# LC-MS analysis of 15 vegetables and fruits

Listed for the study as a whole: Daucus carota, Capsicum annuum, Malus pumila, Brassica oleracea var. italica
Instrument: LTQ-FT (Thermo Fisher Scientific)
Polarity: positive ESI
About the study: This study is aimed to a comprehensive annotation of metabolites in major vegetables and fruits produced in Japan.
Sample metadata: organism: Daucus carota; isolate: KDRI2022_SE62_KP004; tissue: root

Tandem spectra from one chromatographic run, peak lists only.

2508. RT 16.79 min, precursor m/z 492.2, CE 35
# Ion m/z;rel. int.
149.9;100.0
166.2;6.5
358.0;5.9
375.8;13.6
447.4;18.5
456.8;10.5
474.3;7.4
475.3;19.7
482.7;24.7

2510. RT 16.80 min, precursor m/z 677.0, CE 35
# Ion m/z;rel. int.
227.0;21.2
320.8;48.5
376.9;33.8
484.7;12.6
515.3;20.0
529.2;41.9
543.1;100.0
578.8;23.6
609.6;25.3
658.9;25.3

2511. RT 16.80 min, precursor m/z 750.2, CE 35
# Ion m/z;rel. int.
365.1;96.4
488.5;83.4
525.5;66.7
601.7;83.4
734.3;100.0

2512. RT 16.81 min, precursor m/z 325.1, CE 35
# Ion m/z;rel. int.
268.1;100.0
269.1;21.6
288.8;5.4

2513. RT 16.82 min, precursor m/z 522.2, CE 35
# Ion m/z;rel. int.
162.6;7.1
213.0;6.0
246.0;11.4
283.3;4.9
284.8;6.5
307.1;15.8
324.7;100.0
339.1;12.6
341.8;18.2
342.8;65.9
368.0;16.4
369.8;12.6
372.9;12.5
375.6;13.6
387.2;17.0
405.0;9.3
424.0;13.7
426.2;36.7
468.9;7.6
504.0;14.7
505.2;24.5

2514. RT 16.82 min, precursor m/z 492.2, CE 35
# Ion m/z;rel. int.
150.0;100.0
270.0;7.9
294.9;44.8
296.7;6.2
308.3;7.5
313.1;27.2
330.8;14.1
359.2;11.2
363.2;12.2
447.2;28.8
456.9;17.2
474.5;72.0

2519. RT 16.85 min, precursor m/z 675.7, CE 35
# Ion m/z;rel. int.
309.1;94.3
471.7;100.0
542.5;67.5

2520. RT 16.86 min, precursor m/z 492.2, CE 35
# Ion m/z;rel. int.
149.9;100.0
173.3;7.2
276.8;4.2
288.6;7.5
294.8;22.0
311.3;7.4
313.0;7.3
363.3;13.1
402.1;11.1
429.5;8.6
435.8;6.7
447.1;13.0
456.6;5.2
474.2;11.4

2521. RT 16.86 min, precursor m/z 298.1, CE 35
# Ion m/z;rel. int.
117.9;77.7
135.9;6.4
207.5;5.4
208.1;8.4
253.0;6.6
278.9;5.0
280.1;30.8
281.9;100.0
289.1;4.8

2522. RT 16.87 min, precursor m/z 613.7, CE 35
# Ion m/z;rel. int.
195.1;17.7
271.0;15.7
282.1;10.8
355.3;56.9
432.0;16.7
433.3;28.8
451.0;12.8
479.3;100.0
484.1;36.4
576.9;13.8
592.6;30.5
595.0;22.2

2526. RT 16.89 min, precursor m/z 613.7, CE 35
# Ion m/z;rel. int.
184.3;6.8
209.0;5.9
269.1;10.9
271.0;100.0
289.0;10.0
346.2;10.5
361.7;20.3
405.0;12.7
421.9;7.3
466.1;10.0
479.1;25.4
484.4;12.3
509.8;11.0
515.0;6.0
577.6;17.7
597.2;13.7

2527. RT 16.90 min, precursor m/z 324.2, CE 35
# Ion m/z;rel. int.
268.1;100.0

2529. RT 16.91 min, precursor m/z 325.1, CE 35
# Ion m/z;rel. int.
268.1;100.0
269.1;22.2
288.8;4.4

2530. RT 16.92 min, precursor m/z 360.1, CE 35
# Ion m/z;rel. int.
198.1;12.0
199.1;7.3
212.0;7.1
228.3;4.4
260.1;4.1
267.1;7.2
271.0;17.0
272.7;5.0
280.2;5.3
289.9;4.7
307.1;9.9
307.8;5.7
312.0;4.5
324.6;16.7
325.3;8.3
325.9;100.0
332.9;4.7
343.2;45.9
344.0;28.2

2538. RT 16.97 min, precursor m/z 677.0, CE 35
# Ion m/z;rel. int.
321.1;80.1
339.3;23.8
377.1;24.3
395.0;18.2
422.9;100.0
447.3;27.4
482.9;21.7
485.1;38.2
501.2;44.0
514.9;42.8
517.1;34.4
541.4;25.8
605.7;37.8
658.3;22.7
659.0;34.8

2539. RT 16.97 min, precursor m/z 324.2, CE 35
# Ion m/z;rel. int.
268.1;100.0

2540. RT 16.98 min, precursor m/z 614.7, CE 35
# Ion m/z;rel. int.
293.4;12.9
310.1;34.4
355.0;9.7
439.0;68.6
443.3;74.8
457.0;18.5
481.3;15.1
484.2;20.3
485.4;60.9
497.1;36.5
517.1;100.0
525.1;29.0
567.8;23.6
571.0;29.2
596.1;27.9
597.3;8.6

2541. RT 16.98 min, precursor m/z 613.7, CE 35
# Ion m/z;rel. int.
309.2;9.9
365.3;25.0
397.2;31.7
448.6;11.9
451.6;7.0
479.1;27.8
479.9;29.7
484.1;100.0
514.8;20.8
516.1;19.7
571.2;44.5
595.2;34.2

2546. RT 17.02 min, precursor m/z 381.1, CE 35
# Ion m/z;rel. int.
147.9;4.5
158.0;4.3
187.9;5.7
200.8;73.4
219.0;75.2
235.1;6.7
243.3;5.1
248.9;4.9
264.0;5.6
274.9;9.6
283.0;7.1
291.1;8.0
306.9;5.9
318.9;7.3
321.0;9.6
324.3;10.7
335.0;20.5
336.1;26.8
337.1;56.6
345.0;24.0
347.1;7.6
359.9;9.9
360.8;6.0
362.9;100.0

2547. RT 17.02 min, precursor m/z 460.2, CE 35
# Ion m/z;rel. int.
132.9;5.0
144.9;13.0
162.8;22.8
244.1;9.9
280.0;90.4
289.1;28.8
297.8;100.0
306.6;6.8
309.4;20.0
310.3;4.9
324.7;59.1
362.1;19.2
371.1;6.6
387.0;4.9
412.0;4.8
413.0;8.1
415.1;8.7
416.3;6.5
430.8;11.3
442.1;28.4
443.1;7.7

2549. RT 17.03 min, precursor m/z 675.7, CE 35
# Ion m/z;rel. int.
325.3;80.3
332.1;100.0
389.3;26.3
440.2;51.0
513.9;64.0
540.6;43.3
541.5;22.6
578.1;15.7
640.3;24.2
655.9;26.3

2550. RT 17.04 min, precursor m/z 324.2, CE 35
# Ion m/z;rel. int.
268.1;100.0

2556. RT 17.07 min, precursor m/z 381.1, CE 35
# Ion m/z;rel. int.
200.9;72.0
212.8;4.0
218.9;86.9
243.1;4.1
247.1;4.7
251.0;17.9
252.1;4.9
258.9;5.2
274.8;6.6
291.0;6.7
308.4;5.7
319.1;9.0
320.9;6.6
335.1;15.1
336.1;6.8
336.8;23.1
345.0;6.6
362.2;4.5
362.9;100.0

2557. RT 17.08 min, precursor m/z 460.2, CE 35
# Ion m/z;rel. int.
176.9;7.4
276.9;5.0
279.9;40.0
284.6;9.1
288.8;18.0
298.0;100.0
304.2;9.1
309.4;10.5
310.5;11.8
324.8;34.5
330.9;5.2
339.2;6.0
343.0;5.9
362.2;11.4
415.0;15.2
425.2;7.4
442.0;4.2

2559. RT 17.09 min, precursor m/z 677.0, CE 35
# Ion m/z;rel. int.
334.0;28.2
395.2;100.0
484.4;83.0
544.9;58.1
616.9;26.8

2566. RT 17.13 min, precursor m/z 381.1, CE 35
# Ion m/z;rel. int.
195.0;5.6
201.0;82.0
219.0;59.7
234.0;4.7
246.9;5.0
250.9;15.0
261.0;6.7
263.9;8.2
275.0;8.9
291.0;19.2
319.0;18.4
320.0;4.2
321.0;9.6
334.5;5.4
335.2;11.4
336.2;4.6
337.0;20.4
345.1;17.9
362.9;100.0
367.5;6.2

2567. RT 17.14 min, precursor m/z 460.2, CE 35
# Ion m/z;rel. int.
144.8;11.3
147.9;7.4
162.9;24.9
171.0;6.1
245.2;6.3
258.3;15.4
263.1;10.3
271.2;16.0
280.1;44.3
283.0;4.5
288.9;13.5
297.9;100.0
306.9;10.8
309.3;6.2
311.2;5.0
324.9;55.5
342.6;8.7
362.0;5.4
416.2;18.2
452.2;8.1

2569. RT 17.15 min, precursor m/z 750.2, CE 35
# Ion m/z;rel. int.
408.2;100.0
652.2;61.5
705.9;39.7
729.8;85.8

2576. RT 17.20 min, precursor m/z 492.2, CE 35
# Ion m/z;rel. int.
149.9;100.0
254.8;6.7
259.1;4.2
294.9;10.8
324.7;9.7
363.1;8.2
394.2;6.6
411.7;9.8
416.9;4.7
445.6;6.3
447.3;19.6
474.1;20.5

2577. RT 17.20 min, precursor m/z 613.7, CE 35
# Ion m/z;rel. int.
271.0;76.8
273.0;69.5
355.1;93.4
384.2;34.7
404.0;35.7
451.8;24.2
455.2;22.5
461.1;23.1
467.1;59.8
485.2;100.0
492.6;83.0
564.7;49.5
595.3;26.2
